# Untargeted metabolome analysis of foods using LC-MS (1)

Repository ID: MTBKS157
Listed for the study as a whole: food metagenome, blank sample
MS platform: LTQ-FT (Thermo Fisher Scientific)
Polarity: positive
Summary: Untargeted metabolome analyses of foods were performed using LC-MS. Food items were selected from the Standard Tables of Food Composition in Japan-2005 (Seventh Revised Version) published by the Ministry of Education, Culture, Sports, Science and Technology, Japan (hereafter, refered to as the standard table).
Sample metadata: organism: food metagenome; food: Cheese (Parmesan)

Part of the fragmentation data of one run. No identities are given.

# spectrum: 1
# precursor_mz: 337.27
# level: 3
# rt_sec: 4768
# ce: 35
(120.9604 34)
(136.0453 15)
(161.0554 100)
(162.8055 45)
(175.0492 38)
(203.2448 30)
(245.3374 97)
(252.5122 44)
(263.5112 20)

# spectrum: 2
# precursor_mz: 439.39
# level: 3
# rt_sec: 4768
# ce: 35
(142.0815 100)
(154.9197 70)
(182.8648 98)
(211.0306 92)
(239.1776 54)
(257.2851 60)
(429.9741 35)

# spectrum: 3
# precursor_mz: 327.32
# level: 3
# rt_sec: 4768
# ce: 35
(99.1744 100)
(155.0398 62)
(260.2911 42)

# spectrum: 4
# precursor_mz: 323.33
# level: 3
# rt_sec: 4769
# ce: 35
(95.0243 7)
(108.9003 9)
(121.1039 4)
(123.1016 5)
(132.8746 6)
(149.0397 3)
(151.2018 15)
(159.1384 16)
(163.0719 9)
(167.2237 5)
(168.9578 12)
(171.0594 15)
(179.0826 10)
(181.0521 3)
(183.2132 16)
(184.8213 5)
(195.0897 5)
(197.0572 15)
(199.0045 13)
(209.2644 5)
(218.8228 8)
(225.3124 16)
(235.3438 7)
(239.1154 10)
(241.1892 3)
(245.3598 12)
(247.0023 8)
(253.3059 5)
(257.3757 4)
(263.2292 4)
(265.1889 4)
(281.2134 4)
(283.1459 5)
(287.1877 11)
(295.3668 21)
(305.3067 100)

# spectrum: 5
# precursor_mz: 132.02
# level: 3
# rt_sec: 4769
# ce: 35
(80.8024 5)
(86.0074 100)

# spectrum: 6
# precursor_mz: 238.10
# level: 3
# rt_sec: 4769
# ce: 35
(121.1340 18)
(124.9668 25)
(126.0468 22)
(133.9571 21)
(170.3822 100)
(182.1207 46)

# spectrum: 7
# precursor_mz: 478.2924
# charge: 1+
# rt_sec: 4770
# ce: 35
(337.3000 100)
(460.3394 6)

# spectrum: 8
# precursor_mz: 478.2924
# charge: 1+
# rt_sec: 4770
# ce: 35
(338.3789 100)
(460.3734 1)
(461.3542 8)

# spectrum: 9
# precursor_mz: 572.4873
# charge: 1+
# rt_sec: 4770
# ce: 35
(299.2170 25)
(327.3331 24)
(383.4214 22)
(385.4509 2)
(411.4938 27)
(422.9824 4)
(439.5175 100)
(457.1030 3)
(477.7245 2)
(478.5051 2)
(511.3017 6)
(527.1850 1)
(554.4493 5)

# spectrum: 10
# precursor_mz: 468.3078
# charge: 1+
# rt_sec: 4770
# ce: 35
(143.0302 1)
(184.0811 13)
(258.0892 3)
(301.3140 1)
(383.2319 1)
(444.8892 2)
(450.3430 100)

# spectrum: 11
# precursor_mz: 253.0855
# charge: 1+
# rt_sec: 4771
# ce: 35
(82.9219 13)
(125.9372 10)
(129.1278 10)
(139.0486 3)
(149.0442 10)
(150.9439 63)
(152.0422 13)
(152.9581 4)
(160.1525 6)
(174.1983 6)
(175.0446 8)
(182.2252 7)
(184.9392 9)
(191.1088 10)
(193.0308 3)
(194.0655 8)
(197.1666 43)
(211.2313 15)
(217.0531 7)
(225.2179 6)
(234.9704 100)
(236.1792 15)
(238.1865 18)

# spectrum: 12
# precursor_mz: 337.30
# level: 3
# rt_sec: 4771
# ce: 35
(107.0694 24)
(109.0160 35)
(110.9113 7)
(119.0805 9)
(121.0502 60)
(123.0479 24)
(129.0187 10)
(133.0110 33)
(135.1372 31)
(137.0821 19)
(138.9646 6)
(140.7885 9)
(144.8665 7)
(147.0271 46)
(149.1097 52)
(151.1070 16)
(154.9730 11)
(161.1162 56)
(163.0900 42)
(165.0175 6)
(173.0002 18)
(175.0591 50)
(179.1375 13)
(181.2038 8)
(187.2625 6)
(189.0629 23)
(203.1247 11)
(213.2630 11)
(217.2685 6)
(221.4286 14)
(245.3134 59)
(249.3318 7)
(263.2826 100)
(265.3045 7)
(319.2825 10)
(323.7345 9)

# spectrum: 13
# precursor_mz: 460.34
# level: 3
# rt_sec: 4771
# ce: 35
(147.0827 37)
(155.0539 14)
(195.3889 89)
(199.2753 66)
(306.5834 63)
(388.3802 21)
(417.1399 100)
(458.7378 60)

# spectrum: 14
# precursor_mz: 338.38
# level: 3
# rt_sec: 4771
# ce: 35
(105.2458 14)
(110.0865 31)
(119.1902 13)
(120.9815 11)
(123.1409 27)
(125.0956 14)
(133.3304 10)
(134.2936 6)
(134.9607 10)
(136.0065 10)
(137.9944 7)
(145.1691 16)
(147.2496 24)
(148.1007 34)
(151.1401 27)
(157.2622 19)
(162.0482 32)
(163.0187 31)
(163.8751 5)
(167.3047 4)
(171.9939 5)
(174.2988 5)
(177.3057 20)
(178.1806 17)
(179.0684 12)
(180.1762 21)
(182.0894 7)
(189.1297 9)
(196.4911 8)
(199.9354 19)
(207.4335 12)
(232.1828 24)
(246.3753 27)
(264.2764 100)
(302.4932 7)
(320.6381 29)

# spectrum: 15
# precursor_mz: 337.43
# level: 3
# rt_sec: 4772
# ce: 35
(108.9896 30)
(119.1113 100)
(121.0624 61)
(133.1344 17)
(146.9969 22)
(149.0813 20)
(161.2357 50)
(165.3316 25)
(177.0415 31)
(203.2749 83)
(221.3008 86)
(245.2284 42)
(263.6261 35)

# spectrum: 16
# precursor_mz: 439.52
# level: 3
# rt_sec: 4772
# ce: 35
(155.1428 30)
(211.1328 100)
(213.4645 20)
(318.0985 76)

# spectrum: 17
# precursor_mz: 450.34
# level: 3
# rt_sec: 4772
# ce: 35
(125.6256 1)
(162.9453 9)
(166.0665 4)
(180.9076 2)
(255.5718 7)
(267.4995 4)
(372.1878 2)
(391.3484 100)
(432.4920 9)

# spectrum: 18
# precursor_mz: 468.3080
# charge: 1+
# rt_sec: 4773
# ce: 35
(184.0550 24)
(391.2343 1)
(397.9378 1)
(450.4296 100)

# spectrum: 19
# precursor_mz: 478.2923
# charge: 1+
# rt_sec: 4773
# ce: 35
(337.2809 17)
(338.3469 100)
(461.3759 7)

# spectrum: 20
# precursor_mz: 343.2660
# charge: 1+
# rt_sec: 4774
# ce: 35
(247.2043 1)
(269.2317 1)
(297.2164 2)
(307.2554 3)
(325.3504 100)

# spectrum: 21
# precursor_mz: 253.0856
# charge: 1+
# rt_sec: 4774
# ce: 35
(104.9232 3)
(108.9879 6)
(110.9723 12)
(119.1459 6)
(121.1214 15)
(125.0924 7)
(126.9421 3)
(135.1792 8)
(140.9449 11)
(143.0676 17)
(147.1310 3)
(150.9697 100)
(151.8982 26)
(155.1926 6)
(156.9626 6)
(165.1528 18)
(168.8297 16)
(171.1036 9)
(177.1822 6)
(183.1219 6)
(185.0829 10)
(190.7910 7)
(195.1664 12)
(197.2121 58)
(206.2248 9)
(207.0685 15)
(211.1122 20)
(217.2288 25)
(219.1322 5)
(225.2525 37)
(238.0673 24)
(238.9422 7)
(251.1026 10)

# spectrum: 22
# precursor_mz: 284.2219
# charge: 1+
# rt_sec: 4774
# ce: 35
(86.0211 9)
(121.0694 4)
(129.9129 2)
(132.0048 98)
(153.0925 7)
(180.1725 2)
(199.0279 2)
(238.2370 100)
(255.7351 4)
(266.1462 69)

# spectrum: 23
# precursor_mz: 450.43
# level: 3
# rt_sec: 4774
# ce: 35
(163.0128 5)
(255.0534 5)
(391.3903 100)
(432.6445 4)

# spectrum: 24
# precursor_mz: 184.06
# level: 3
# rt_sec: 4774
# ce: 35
(60.1692 35)
(85.9281 100)
(124.7050 68)
(166.2236 21)

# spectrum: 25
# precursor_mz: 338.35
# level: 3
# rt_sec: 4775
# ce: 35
(105.9829 42)
(108.9663 31)
(113.9008 20)
(117.0085 36)
(119.1373 16)
(122.1814 15)
(123.8054 94)
(125.2350 18)
(133.9456 18)
(136.2034 44)
(136.9880 24)
(138.1771 47)
(139.2840 12)
(147.2695 27)
(149.0864 55)
(149.9677 25)
(150.9812 65)
(152.1793 10)
(161.2460 19)
(162.1517 12)
(163.0513 89)
(165.0085 13)
(175.2643 25)
(176.1868 71)
(177.0152 19)
(179.1379 94)
(189.2575 26)
(190.2549 16)
(202.2209 46)
(218.1687 10)
(221.0738 46)
(238.5600 16)
(246.3374 48)
(263.4182 34)
(264.2439 100)
(292.3255 29)

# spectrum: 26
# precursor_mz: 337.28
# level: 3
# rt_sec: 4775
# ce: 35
(105.0051 17)
(109.1494 9)
(110.9458 9)
(120.8873 8)
(122.8288 23)
(133.0737 16)
(134.8779 7)
(136.9650 9)
(147.1470 38)
(149.3003 8)
(155.0883 4)
(160.9987 20)
(163.2302 17)
(175.1125 8)
(193.2131 11)
(198.8572 13)
(203.1909 24)
(207.3721 12)
(245.2381 100)
(263.4306 90)
(275.3657 14)
(319.2943 16)

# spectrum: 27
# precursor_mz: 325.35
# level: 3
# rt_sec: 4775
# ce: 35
(94.9606 9)
(108.9253 7)
(119.1668 4)
(122.7490 9)
(128.6579 3)
(135.1956 9)
(143.0981 4)
(149.0807 3)
(151.3335 7)
(155.1207 8)
(165.0354 7)
(169.2189 6)
(171.0131 5)
(179.1054 4)
(183.0921 23)
(187.0522 3)
(195.1032 11)
(197.2753 5)
(201.3055 12)
(211.0478 11)
(219.5206 3)
(225.1825 28)
(227.4650 5)
(229.3757 6)
(241.1106 5)
(243.2319 4)
(245.2351 7)
(247.3195 48)
(251.2352 3)
(265.0347 7)
(269.2914 3)
(283.3605 3)
(288.9177 4)
(297.1606 3)
(307.2678 100)
(311.6285 3)

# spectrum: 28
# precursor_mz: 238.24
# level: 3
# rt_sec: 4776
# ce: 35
(104.9636 17)
(106.8769 16)
(114.1637 40)
(140.3805 18)
(182.3145 26)
(203.2325 100)
(220.1734 9)

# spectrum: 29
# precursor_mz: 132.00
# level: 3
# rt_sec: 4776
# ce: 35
(86.0551 100)
(115.9451 11)

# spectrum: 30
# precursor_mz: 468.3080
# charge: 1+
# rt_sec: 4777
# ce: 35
(184.0460 13)
(372.2343 1)
(450.3669 100)
(450.9822 2)
